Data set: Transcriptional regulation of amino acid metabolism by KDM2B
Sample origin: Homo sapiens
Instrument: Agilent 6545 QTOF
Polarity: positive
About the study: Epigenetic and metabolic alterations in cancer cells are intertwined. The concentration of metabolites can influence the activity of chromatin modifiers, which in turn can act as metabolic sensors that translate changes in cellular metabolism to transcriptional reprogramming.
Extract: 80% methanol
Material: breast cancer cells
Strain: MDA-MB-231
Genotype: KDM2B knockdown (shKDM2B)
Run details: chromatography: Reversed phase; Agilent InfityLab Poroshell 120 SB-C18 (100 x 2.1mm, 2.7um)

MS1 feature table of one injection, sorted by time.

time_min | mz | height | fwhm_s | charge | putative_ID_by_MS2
1.18 | 208.890 | 1.5e7 | 3 | 1 |
1.18 | 264.852 | 1.2e7 | 3 | - |
1.18 | 266.849 | 1.2e7 | 3 | - |
1.18 | 96.922 | 1.1e7 | 4 | - |
1.18 | 324.808 | 9.8e6 | 3 | - |
1.18 | 158.964 | 8.6e6 | 3 | - |
1.18 | 148.935 | 8.0e6 | 3 | - |
1.18 | 382.766 | 7.7e6 | 3 | - |
1.18 | 322.810 | 7.3e6 | 3 | - |
1.18 | 326.805 | 4.5e6 | 3 | - |
1.18 | 380.769 | 4.4e6 | 3 | - |
1.18 | 384.762 | 4.3e6 | 3 | - |
1.18 | 440.724 | 4.3e6 | 3 | - |
1.18 | 272.794 | 4.1e6 | 4 | - |
1.18 | 98.919 | 3.4e6 | 3 | - |
1.18 | 442.721 | 3.4e6 | 3 | - |
1.18 | 232.896 | 3.3e6 | 3 | - |
1.18 | 270.797 | 3.2e6 | 3 | - |
1.18 | 498.682 | 2.8e6 | 3 | - |
1.18 | 500.679 | 2.7e6 | 3 | - |
1.18 | 150.932 | 2.7e6 | 3 | - |
1.18 | 438.728 | 2.6e6 | 3 | - |
1.18 | 226.951 | 2.4e6 | 3 | - |
1.18 | 290.875 | 2.3e6 | 3 | - |
1.18 | 508.712 | 2.1e6 | 2 | - |
1.18 | 394.791 | 2.0e6 | 2 | - |
1.18 | 558.640 | 1.8e6 | 3 | - |
1.18 | 444.720 | 1.8e6 | 2 | - |
1.18 | 112.896 | 1.8e6 | 3 | - |
1.18 | 556.642 | 1.8e6 | 3 | - |
1.18 | 212.838 | 1.7e6 | 4 | - |
1.18 | 510.709 | 1.7e6 | 3 | - |
1.18 | 214.836 | 1.7e6 | 4 | - |
1.19 | 206.055 | 4.4e7 | 3 | 1 |
1.19 | 256.821 | 2.4e7 | 5 | - |
1.19 | 138.906 | 1.9e7 | 5 | - |
1.19 | 254.823 | 1.8e7 | 5 | - |
1.19 | 140.903 | 1.3e7 | 5 | - |
1.19 | 196.865 | 1.1e7 | 5 | - |
1.19 | 258.817 | 1.1e7 | 4 | - |
1.19 | 198.862 | 1.1e7 | 5 | - |
1.19 | 314.779 | 1.1e7 | 5 | - |
1.19 | 280.091 | 8.3e6 | 5 | 1 |
1.19 | 280.847 | 8.0e6 | 4 | - |
1.19 | 372.738 | 7.3e6 | 5 | - |
1.19 | 312.781 | 6.4e6 | 5 | - |
1.19 | 374.734 | 5.8e6 | 3 | - |
1.19 | 282.844 | 5.2e6 | 4 | - |
1.19 | 432.693 | 4.8e6 | 5 | - |
1.19 | 430.696 | 4.6e6 | 5 | - |
1.19 | 338.805 | 4.0e6 | 4 | - |
1.19 | 340.802 | 3.8e6 | 4 | - |
1.19 | 456.718 | 3.4e6 | 4 | - |
1.19 | 264.013 | 3.3e6 | 5 | - |
1.19 | 370.740 | 3.3e6 | 4 | - |
1.19 | 398.761 | 3.1e6 | 4 | - |
1.19 | 488.654 | 2.7e6 | 4 | - |
1.19 | 330.752 | 2.3e6 | 5 | - |
1.19 | 396.763 | 2.2e6 | 4 | - |
1.19 | 454.723 | 2.2e6 | 4 | - |
1.19 | 514.678 | 2.2e6 | 4 | - |
1.19 | 222.029 | 2.1e6 | 3 | - |
1.19 | 458.716 | 2.1e6 | 3 | - |
1.19 | 492.648 | 1.9e6 | 3 | - |
1.19 | 388.712 | 1.7e6 | 5 | - |
1.19 | 285.995 | 1.7e6 | 3 | - |
1.19 | 516.675 | 1.6e6 | 3 | - |
1.19 | 400.758 | 1.5e6 | 3 | - |
1.19 | 550.607 | 1.5e6 | 3 | - |
1.20 | 164.930 | 4.0e7 | 5 | - |
1.20 | 222.888 | 1.0e7 | 5 | - |
1.20 | 219.026 | 9.1e6 | 6 | 1 |
1.20 | 175.119 | 8.5e6 | 3 | 1 | Arginine, C6H14N4O2 [M+H]+
1.20 | 318.821 | 4.4e6 | 5 | - |
1.20 | 260.862 | 4.2e6 | 5 | - |
1.20 | 376.779 | 3.3e6 | 5 | - |
1.20 | 490.651 | 3.0e6 | 5 | - |
1.20 | 248.999 | 2.4e6 | 3 | - |
1.20 | 428.699 | 2.4e6 | 4 | - |
1.20 | 157.170 | 2.1e6 | 3 | - |
1.20 | 112.037 | 2.0e6 | 3 | - |
1.20 | 548.609 | 2.0e6 | 4 | - |
1.20 | 606.568 | 1.8e6 | 3 | 1 |
1.20 | 436.734 | 1.7e6 | 3 | - |
1.20 | 156.077 | 1.7e6 | 3 | - |
1.20 | 145.985 | 1.6e6 | 4 | - |
1.22 | 104.107 | 1.2e8 | 3 | 1 |
1.22 | 184.073 | 1.0e8 | 4 | 1 |
1.22 | 203.052 | 7.0e7 | 7 | 1 |
1.22 | 147.076 | 6.9e7 | 4 | - |
1.22 | 142.948 | 4.8e7 | 8 | - |
1.22 | 130.050 | 2.8e7 | 5 | - |
1.22 | 169.058 | 2.6e7 | 5 | - |
1.22 | 191.040 | 9.0e6 | 4 | - |
1.22 | 90.055 | 6.5e6 | 7 | - |
1.22 | 143.988 | 4.2e6 | 5 | - |
1.22 | 164.029 | 2.9e6 | 5 | - |
1.22 | 271.964 | 2.7e6 | 4 | - |
1.22 | 318.969 | 2.7e6 | 5 | 1 |
1.22 | 342.847 | 2.5e6 | 5 | - |
1.22 | 214.006 | 2.4e6 | 4 | - |
1.22 | 310.998 | 2.3e6 | 4 | - |
1.22 | 249.983 | 2.1e6 | 5 | - |
1.23 | 258.110 | 3.3e7 | 3 | 1 | C8H21NO6P+
1.23 | 120.966 | 2.4e7 | 7 | - |
1.23 | 188.175 | 1.8e7 | 5 | 1 | N1-Acetylspermidine, C9H21N3O [M+H]+
1.23 | 192.024 | 8.6e6 | 5 | 1 |
1.23 | 320.865 | 5.3e6 | 7 | - |
1.23 | 142.047 | 5.3e6 | 5 | - |
1.23 | 261.011 | 3.9e6 | 6 | 1 |
1.23 | 333.964 | 2.5e6 | 5 | - |
1.23 | 158.922 | 2.5e6 | 6 | - |
1.23 | 284.888 | 1.8e6 | 5 | - |
1.23 | 289.016 | 1.6e6 | 4 | - |
1.24 | 137.071 | 1.0e8 | 4 | 1 |
1.24 | 98.984 | 8.5e7 | 4 | - |
1.24 | 170.042 | 2.1e7 | 5 | 1 |
1.24 | 120.066 | 1.6e7 | 6 | 1 |
1.24 | 262.906 | 1.4e7 | 6 | - |
1.24 | 102.055 | 4.6e6 | 7 | - |
1.24 | 311.982 | 4.2e6 | 5 | 1 |
1.24 | 131.010 | 3.3e6 | 3 | - |
1.24 | 383.115 | 3.0e6 | 5 | 1 |
1.24 | 126.022 | 2.4e6 | 4 | - |
1.24 | 326.013 | 1.9e6 | 5 | - |
1.24 | 380.970 | 1.8e6 | 5 | - |
1.24 | 304.031 | 1.8e6 | 5 | - |
1.24 | 431.942 | 1.8e6 | 4 | - |
1.25 | 162.112 | 6.2e7 | 4 | 1 | C7H16NO3+
1.25 | 148.060 | 5.9e7 | 5 | 1 | glutamic acid, C5H9NO4 [M+H]+
1.25 | 118.086 | 1.9e7 | 5 | 1 |
1.25 | 323.011 | 7.8e6 | 5 | 1 |
1.25 | 240.925 | 6.2e6 | 5 | - |
1.25 | 382.865 | 4.8e6 | 5 | - |
1.25 | 290.000 | 4.5e6 | 4 | 1 |
1.25 | 360.883 | 2.4e6 | 5 | - |
1.25 | 409.959 | 2.2e6 | 4 | - |
1.26 | 114.066 | 2.4e7 | 3 | - |
1.26 | 309.129 | 4.8e6 | 5 | - | C11H21N2O8+
1.26 | 145.049 | 4.4e6 | 22 | - |
1.26 | 227.124 | 3.8e6 | 3 | - | C8H15N6O2+
1.26 | 127.039 | 2.0e6 | 25 | - |
1.26 | 278.880 | 1.6e6 | 6 | - |
1.27 | 413.417 | 1.9e7 | 131 | 1 |
1.27 | 198.097 | 7.7e6 | 6 | 1 |
1.27 | 245.135 | 3.3e6 | 3 | - | C8H17N6O3+
1.27 | 260.196 | 2.8e6 | 4 | 1 |
1.27 | 249.155 | 2.0e6 | 3 | 1 |
1.28 | 129.066 | 4.9e6 | 5 | - |
1.28 | 180.086 | 2.4e6 | 13 | - |
1.28 | 310.112 | 1.9e6 | 6 | 1 |
1.29 | 132.077 | 4.7e8 | 5 | 1 | C4H10N3O2+
1.29 | 263.146 | 1.0e7 | 4 | 1 | C8H19N6O4+
1.31 | 146.117 | 1.3e7 | 3 | - |
1.31 | 154.058 | 7.0e6 | 4 | 1 |
1.31 | 136.048 | 1.9e6 | 6 | - |
1.31 | 185.042 | 1.8e6 | 7 | - |
1.32 | 116.071 | 3.9e8 | 5 | 1 |
1.33 | 138.052 | 2.1e7 | 4 | 1 |
1.33 | 160.034 | 3.5e6 | 4 | - |
1.33 | 231.133 | 2.7e6 | 4 | 1 |
1.33 | 244.078 | 1.9e6 | 6 | - |
1.34 | 179.048 | 4.2e6 | 4 | - | Cys-gly, C5H10N2O3S [M+H]+
1.34 | 162.076 | 2.0e6 | 3 | - |
1.34 | 674.035 | 1.8e6 | 5 | 1 |
1.34 | 161.092 | 1.6e6 | 3 | - |
1.34 | 201.030 | 1.5e6 | 4 | - |
1.35 | 90.977 | 3.5e6 | 6 | - |
1.35 | 652.053 | 3.4e6 | 8 | 1 |
1.35 | 630.070 | 3.0e6 | 9 | 1 |
1.36 | 335.094 | 3.1e6 | 5 | 1 |
1.36 | 216.922 | 1.7e6 | 6 | - |
1.37 | 265.111 | 2.5e7 | 6 | 1 | C12H17N4OS+
1.37 | 134.027 | 5.2e6 | 3 | - |
1.37 | 529.984 | 3.1e6 | 6 | 1 |
1.37 | 551.966 | 2.3e6 | 5 | 1 |
1.37 | 122.071 | 2.1e6 | 6 | - |
1.39 | 296.046 | 2.9e6 | 3 | 1 |
1.40 | 508.002 | 2.8e6 | 7 | 1 |
1.40 | 568.184 | 2.2e6 | 4 | 1 |
1.40 | 493.981 | 1.9e6 | 3 | - |
1.41 | 428.037 | 2.9e7 | 3 | 1 |
1.41 | 131.118 | 1.7e7 | 3 | - |
1.41 | 450.019 | 1.7e7 | 4 | 1 | Adenosine 5'-diphosphate, C10H15N5O10P2 [M+Na]+
1.41 | 118.086 | 1.5e7 | 3 | - |
1.41 | 472.000 | 5.9e6 | 4 | 1 |
1.41 | 193.064 | 5.4e6 | 3 | - |
1.41 | 324.058 | 4.1e6 | 3 | - |
1.41 | 128.071 | 2.2e6 | 4 | - |
1.41 | 101.060 | 2.2e6 | 3 | - |
1.41 | 194.048 | 2.1e6 | 4 | - | C6H12NO4S+
1.41 | 346.041 | 2.0e6 | 3 | - |
1.41 | 100.076 | 1.7e6 | 3 | - |
1.42 | 444.031 | 3.4e6 | 5 | 1 |
1.42 | 114.092 | 2.9e6 | 3 | - |
1.42 | 278.123 | 2.8e6 | 3 | 1 |
1.42 | 466.013 | 2.3e6 | 5 | 1 |
1.43 | 185.128 | 1.9e6 | 6 | 2 |
1.43 | 369.249 | 1.8e6 | 6 | 1 |
1.43 | 229.118 | 1.7e6 | 3 | 1 |
1.43 | 606.918 | 1.5e6 | 6 | 1 |
1.44 | 157.010 | 1.4e7 | 4 | 1 |
1.44 | 178.993 | 6.0e6 | 4 | - |
1.44 | 192.032 | 3.0e6 | 10 | - | C6H10NO4S+
1.44 | 325.042 | 2.9e6 | 4 | 1 |
1.44 | 347.024 | 2.4e6 | 4 | 1 |
1.47 | 160.133 | 5.6e6 | 4 | 1 | C8H18NO2+
1.47 | 167.092 | 4.1e6 | 3 | 1 |
1.47 | 146.081 | 1.6e6 | 8 | - |
1.48 | 170.042 | 4.5e6 | 3 | - |
1.48 | 207.043 | 1.7e6 | 3 | - |
1.49 | 141.066 | 2.6e6 | 3 | - |
1.51 | 242.641 | 3.2e6 | 6 | 2 |
1.52 | 348.070 | 3.3e7 | 3 | 1 |
1.52 | 370.051 | 9.1e6 | 3 | 1 |
1.52 | 392.033 | 2.6e6 | 3 | 1 |
1.53 | 162.076 | 7.2e6 | 4 | 1 | Glutamic acid gamma methyl ester, C6H11NO4 [M+H]+
1.55 | 136.062 | 6.1e6 | 4 | - |
1.56 | 150.968 | 2.8e6 | 23 | - |
1.57 | 204.123 | 1.1e8 | 4 | 1 |
1.57 | 132.958 | 2.3e6 | 23 | - |
1.57 | 203.138 | 1.8e6 | 4 | - |
1.58 | 118.086 | 2.6e8 | 5 | 1 |
1.58 | 338.101 | 8.7e6 | 5 | 1 |
1.58 | 140.068 | 8.5e6 | 4 | 1 |
1.58 | 360.083 | 2.3e6 | 4 | - |
1.59 | 189.086 | 3.4e6 | 5 | 1 |
1.59 | 211.069 | 2.3e6 | 4 | 1 | C7H12N2O4 [M+Na]+
1.59 | 708.079 | 1.5e6 | 3 | 1 |
1.60 | 664.117 | 4.6e7 | 3 | 1 |
1.60 | 332.561 | 1.5e7 | 3 | 2 |
1.60 | 686.099 | 8.0e6 | 3 | 1 |
1.60 | 675.107 | 3.1e6 | 3 | 2 |
1.60 | 364.064 | 2.5e6 | 4 | 1 |
1.63 | 168.065 | 1.8e6 | 3 | - |
1.63 | 352.054 | 1.6e6 | 3 | - |
1.64 | 330.072 | 2.8e7 | 8 | 1 |
1.64 | 971.199 | 2.6e6 | 3 | 1 |
1.64 | 134.117 | 1.8e6 | 4 | - |
1.64 | 346.046 | 1.5e6 | 8 | 1 |
1.65 | 179.048 | 2.9e6 | 5 | - |
1.66 | 308.090 | 7.6e8 | 5 | 1 |
1.66 | 615.174 | 5.4e7 | 5 | 1 |
1.66 | 922.255 | 4.1e6 | 4 | 1 |
1.66 | 340.080 | 2.5e6 | 5 | 1 |
1.66 | 306.129 | 1.7e6 | 4 | - |
1.66 | 276.118 | 1.6e6 | 4 | 1 | C10H18N3O6+
1.66 | 233.058 | 1.5e6 | 5 | - | C8H13N2O4S+
1.67 | 637.157 | 7.3e6 | 6 | 1 |
1.67 | 669.092 | 1.7e6 | 6 | 1 |
1.68 | 290.080 | 5.3e6 | 5 | 1 |
1.68 | 176.055 | 3.2e6 | 5 | 1 |
1.68 | 362.009 | 1.6e6 | 8 | 1 |
1.70 | 280.139 | 1.3e7 | 5 | 1 | C11H22NO7+
1.70 | 190.963 | 2.2e6 | 6 | - |
1.70 | 262.128 | 1.5e6 | 5 | - | C11H20NO6+
1.72 | 81.018 | 1.5e6 | 5 | 1 |
1.73 | 219.097 | 2.5e6 | 6 | 1 |
1.74 | 102.128 | 1.9e7 | 6 | 1 | C6H16N+
1.75 | 150.058 | 1.2e8 | 4 | 1 |
1.75 | 133.032 | 1.5e7 | 4 | 1 |
1.75 | 104.053 | 4.0e6 | 4 | - |
1.75 | 172.040 | 3.8e6 | 4 | - |
1.76 | 166.053 | 1.1e7 | 8 | 1 | Methionine sulfoxide, C5H11NO3S [M+H]+
1.76 | 430.443 | 3.1e6 | 260 | - |
1.76 | 170.096 | 2.5e6 | 19 | - |
1.79 | 171.149 | 3.0e6 | 33 | 1 |
1.80 | 123.055 | 4.8e7 | 5 | 1 |
1.80 | 210.061 | 2.1e7 | 6 | 1 | Citric acid, C6H8O7 [M+NH4]+
1.80 | 148.042 | 1.4e7 | 9 | 1 | C5H10NO2S+
1.80 | 215.016 | 7.3e6 | 6 | 1 |
1.80 | 193.034 | 1.6e6 | 6 | - | Citric acid, C6H8O7 [M+H]+
1.85 | 470.144 | 1.6e7 | 6 | 1 |
1.85 | 249.090 | 1.5e6 | 4 | - |
1.89 | 170.081 | 6.7e7 | 4 | 1 |
1.89 | 152.070 | 2.8e6 | 3 | - |
1.91 | 274.091 | 1.8e6 | 8 | 1 | C11H16NO7+
1.93 | 156.077 | 2.1e6 | 3 | - |
1.95 | 174.160 | 5.5e6 | 7 | - |
1.95 | 203.102 | 1.7e6 | 4 | - | C8H15N2O4+
1.96 | 130.050 | 2.1e8 | 5 | 1 |
1.96 | 259.092 | 2.7e7 | 4 | 1 | C10H15N2O6+
1.96 | 152.031 | 1.9e7 | 5 | 1 |
1.96 | 84.045 | 9.0e6 | 6 | 1 |
1.96 | 281.074 | 8.6e6 | 4 | 1 |
1.96 | 229.974 | 3.2e6 | 6 | 1 |
1.99 | 162.076 | 2.0e6 | 6 | - | C6H12NO4+
2.01 | 424.102 | 4.2e6 | 9 | - |
2.06 | 307.083 | 8.2e7 | 5 | 2 |
2.06 | 613.160 | 3.2e7 | 5 | 1 |
2.06 | 190.070 | 2.3e7 | 6 | 1 | C7H12NO5+
2.06 | 212.052 | 7.4e6 | 6 | 1 |
2.06 | 308.081 | 6.2e6 | 6 | 2 |
2.06 | 401.116 | 3.6e6 | 4 | 1 |
2.06 | 235.128 | 2.9e6 | 7 | 1 |
2.06 | 334.042 | 2.3e6 | 6 | 2 |
2.06 | 172.060 | 1.8e6 | 6 | - |
2.06 | 667.077 | 1.5e6 | 5 | 1 |
2.06 | 635.140 | 1.5e6 | 6 | 1 |
2.08 | 113.035 | 2.7e6 | 6 | - |
2.08 | 245.076 | 2.7e6 | 4 | 1 |
2.10 | 118.123 | 2.1e6 | 5 | - | C6H16NO+
2.11 | 230.186 | 5.4e6 | 6 | 1 |
2.12 | 210.043 | 1.4e6 | 6 | 1 | C6H12NO5S+
2.13 | 219.134 | 7.7e6 | 5 | 1 | C9H19N2O4+
2.15 | 322.077 | 6.7e6 | 6 | 1 | C11H16NO10+
2.24 | 385.128 | 5.9e6 | 4 | 1 | S-adenosylhomocysteine, C14H20N6O5S [M+H]+
2.24 | 193.068 | 1.7e6 | 5 | 2 |
2.24 | 401.123 | 1.5e6 | 5 | 1 |
2.27 | 320.091 | 2.5e6 | 5 | 1 |
2.27 | 344.133 | 1.7e6 | 8 | 1 |
2.29 | 182.081 | 1.9e8 | 5 | 1 |
2.29 | 165.054 | 1.7e7 | 5 | 1 | C9H9O3+
2.29 | 136.076 | 1.6e7 | 5 | 1 | C8H10NO+
2.29 | 363.155 | 6.8e6 | 3 | 1 | C18H23N2O6+
2.29 | 123.044 | 5.9e6 | 5 | 1 |
2.29 | 204.063 | 5.2e6 | 5 | 1 |
2.29 | 119.049 | 2.8e6 | 4 | - |
2.29 | 282.005 | 2.7e6 | 6 | 1 |
2.29 | 147.044 | 2.3e6 | 5 | 1 | C9H7O2+
2.29 | 91.054 | 1.7e6 | 5 | 1 |
2.29 | 95.049 | 1.6e6 | 5 | - |
2.30 | 296.072 | 2.9e6 | 5 | 1 |
2.31 | 322.106 | 5.9e6 | 5 | 1 |
2.31 | 388.109 | 3.0e6 | 6 | 2 |
2.31 | 338.101 | 2.7e6 | 6 | 1 | C11H20N3O7S+
2.32 | 260.196 | 1.7e6 | 4 | 1 | C12H26N3O3+
2.33 | 132.065 | 2.8e6 | 5 | - |
2.37 | 156.138 | 1.9e6 | 5 | - | C9H18NO+
2.57 | 132.102 | 4.2e8 | 6 | 1 |
2.57 | 86.097 | 6.6e7 | 6 | 1 |
2.57 | 268.104 | 5.0e6 | 4 | 1 | C10H14N5O4+
2.58 | 263.196 | 4.4e6 | 5 | 1 | C12H27N2O4+
2.58 | 154.083 | 3.7e6 | 6 | 1 |
2.58 | 232.026 | 2.1e6 | 7 | 1 |
2.60 | 218.138 | 1.2e7 | 6 | 1 |
2.63 | 198.087 | 3.8e6 | 4 | - |
2.67 | 150.969 | 4.5e6 | 201 | - |
2.72 | 380.111 | 6.1e6 | 5 | 1 |
2.74 | 232.026 | 2.5e6 | 7 | 1 |
2.75 | 132.102 | 4.8e8 | 5 | 1 |
2.75 | 86.097 | 4.6e7 | 5 | 1 |
2.75 | 263.195 | 4.3e6 | 5 | 1 | C12H27N2O4+
2.75 | 154.083 | 3.4e6 | 6 | - |
2.85 | 284.098 | 3.3e6 | 5 | 1 |
2.88 | 269.088 | 2.2e7 | 5 | 1 | C10H12N4O5 [M+H]+
2.88 | 137.046 | 2.0e7 | 5 | 1 |
2.88 | 314.145 | 3.4e6 | 5 | 1 |
2.88 | 291.069 | 1.6e6 | 5 | 1 |
3.02 | 294.154 | 2.8e6 | 17 | 1 |
3.10 | 194.048 | 1.5e6 | 6 | - | C6H12NO4S+
3.15 | 104.964 | 1.6e6 | 208 | - |
3.31 | 181.987 | 1.7e6 | 185 | - |
3.31 | 178.963 | 1.5e6 | 282 | - |
3.35 | 350.101 | 1.5e6 | 4 | 1 |
3.52 | 162.058 | 1.9e6 | 4 | - |
3.96 | 107.049 | 1.9e6 | 4 | - |
3.98 | 166.086 | 5.0e8 | 4 | 1 |
3.98 | 120.081 | 1.1e8 | 4 | 1 | C8H10N+
3.98 | 331.164 | 1.1e7 | 3 | 1 | C18H23N2O4+
3.98 | 103.055 | 1.1e7 | 4 | - |
3.98 | 266.010 | 4.3e6 | 5 | 1 |
3.98 | 188.068 | 3.1e6 | 4 | 1 |
3.98 | 149.060 | 2.6e6 | 4 | 1 |
3.98 | 131.049 | 2.4e6 | 4 | - |
3.98 | 297.029 | 1.5e6 | 5 | 1 |
4.16 | 328.138 | 2.2e6 | 8 | 1 |
4.27 | 232.154 | 3.2e7 | 4 | 1 | C11H22NO4+
4.30 | 163.976 | 5.4e6 | 362 | - |
4.45 | 220.118 | 1.3e8 | 4 | 1 |
4.45 | 265.175 | 5.1e6 | 3 | 1 |
4.45 | 291.172 | 2.7e6 | 5 | 1 |
4.45 | 320.042 | 2.6e6 | 4 | 1 |
4.45 | 242.099 | 1.7e6 | 4 | 1 |
4.45 | 237.123 | 1.6e6 | 4 | 1 |
4.45 | 246.114 | 1.5e6 | 5 | 1 |
4.49 | 100.076 | 1.8e6 | 159 | - |
4.50 | 203.138 | 3.0e6 | 4 | 1 |
4.58 | 195.122 | 2.4e6 | 4 | 1 |
4.65 | 261.144 | 2.4e6 | 4 | 1 |
4.93 | 152.128 | 2.3e6 | 4 | - | C6H18NO3+
4.93 | 180.159 | 1.5e6 | 4 | - |
5.11 | 136.989 | 2.4e6 | 588 | - |
5.20 | 146.117 | 3.6e6 | 4 | 1 |
5.21 | 205.097 | 9.2e7 | 4 | 1 |
5.21 | 188.070 | 2.8e7 | 4 | 1 |
5.21 | 409.187 | 2.5e6 | 3 | 1 | C22H25N4O4+
5.22 | 305.021 | 2.7e6 | 5 | 1 |
5.33 | 298.096 | 1.7e7 | 4 | 1 | 5'-methylthioadenosine, C11H15N5O3S [M+H]+
5.33 | 192.069 | 1.7e6 | 4 | - | C7H14NO3S+
5.40 | 135.101 | 2.4e6 | 5 | - |
5.50 | 295.128 | 1.5e6 | 4 | 1 |
5.51 | 256.175 | 1.7e6 | 4 | 1 |
5.65 | 246.169 | 3.1e6 | 5 | 1 |
5.71 | 231.170 | 2.5e6 | 5 | - | C11H23N2O3+
5.82 | 196.002 | 5.3e6 | 439 | - |
5.83 | 115.075 | 4.3e7 | 5 | 1 | C6H11O2+
5.83 | 132.102 | 5.2e6 | 5 | - |
5.83 | 97.065 | 3.4e6 | 5 | 1 |
5.86 | 180.102 | 2.4e6 | 5 | - |
